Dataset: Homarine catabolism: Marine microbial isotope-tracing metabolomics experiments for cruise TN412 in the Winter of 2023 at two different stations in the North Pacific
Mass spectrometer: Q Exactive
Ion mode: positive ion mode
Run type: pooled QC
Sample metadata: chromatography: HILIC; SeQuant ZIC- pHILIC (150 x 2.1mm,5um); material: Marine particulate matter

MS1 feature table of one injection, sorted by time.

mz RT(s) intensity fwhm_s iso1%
112.051 272 9.0e4 6 -
112.175 272 4.4e4 15 -
62.061 273 1.3e5 68 -
194.067 273 4.2e4 28 -
132.102 274 3.5e4 25 -
246.243 274 3.5e4 70 -
135.067 277 5.4e4 7 -
82.538 277 3.2e4 14 -
84.056 278 3.6e5 4 -
125.082 278 3.4e5 9 -
102.067 278 3.3e5 5 -
85.077 278 3.1e5 4 -
126.066 278 2.9e5 4 -
136.087 278 2.8e5 6 -
154.098 278 2.7e5 5 -
87.092 278 2.7e5 4 -
113.071 278 2.7e5 4 -
117.066 278 2.6e5 4 -
138.066 278 2.3e5 4 -
123.067 278 2.3e5 4 -
115.087 278 2.2e5 6 -
128.082 278 2.0e5 6 -
149.082 278 2.0e5 3 -
163.098 278 2.0e5 5 -
99.067 278 2.0e5 3 -
165.114 278 1.9e5 5 -
89.072 278 1.9e5 4 -
139.098 278 1.9e5 5 -
170.093 278 1.8e5 5 -
166.098 278 1.8e5 6 -
175.098 278 1.7e5 5 -
152.082 278 1.6e5 9 -
111.092 278 1.6e5 6 -
103.087 278 1.6e5 5 -
164.093 278 1.5e5 6 -
108.056 278 1.5e5 5 -
127.087 278 1.4e5 6 -
126.103 278 1.3e5 6 -
114.067 278 1.2e5 4 -
100.051 278 1.2e5 5 -
109.076 278 1.2e5 6 -
232.120 278 1.2e5 6 -
161.082 278 1.1e5 8 -
168.113 278 1.1e5 7 -
129.066 278 1.1e5 5 -
153.077 278 9.9e4 6 -
204.124 278 9.7e4 5 -
144.077 278 8.9e4 8 -
148.087 278 8.8e4 5 -
195.088 278 8.8e4 9 -
188.093 278 8.0e4 8 -
99.092 278 7.6e4 5 -
139.087 278 7.0e4 11 -
96.056 278 6.8e4 11 -
223.119 278 6.6e4 6 -
226.129 278 6.6e4 9 -
219.135 278 6.6e4 10 -
180.113 278 6.5e4 6 -
236.114 278 5.8e4 9 -
85.040 278 5.8e4 7 -
107.061 278 5.7e4 10 -
69.045 278 5.5e4 16 -
88.051 278 4.8e4 11 -
102.034 278 4.4e4 7 -
139.062 278 4.3e4 7 -
206.140 278 4.2e4 7 -
127.050 278 3.8e4 39 -
152.118 278 3.6e4 8 -
121.076 278 3.4e4 6 -
107.967 278 3.4e4 79 -
226.937 278 3.2e4 9 -
152.047 279 3.6e4 60 -
96.081 280 9.3e4 112 -
137.069 280 6.3e4 17 -
108.081 281 3.9e4 36 -
151.097 284 6.8e4 5 -
96.089 286 3.5e5 5 -
131.057 286 7.0e4 35 -
61.040 288 2.3e5 79 -
224.095 288 8.2e4 17 -
112.062 288 5.7e4 15 -
210.059 288 4.4e4 25 -
105.045 288 4.0e4 17 -
355.369 288 3.8e4 19 -
384.359 288 3.4e4 9 -
310.311 288 3.2e4 62 -
125.037 289 7.2e4 15 -
77.039 289 3.9e4 27 -
132.102 289 3.2e4 34 -
163.098 290 3.2e4 8 -
384.359 293 3.8e4 8 -
228.232 294 4.3e4 31 -
548.866 295 3.4e4 16 -
213.094 298 3.1e4 16 -
61.040 299 2.1e5 20 -
474.201 300 3.5e4 53 -
103.087 301 2.1e5 5 -
126.103 301 6.8e4 5 -
137.082 302 7.2e4 6 -
177.033 302 6.2e4 16 -
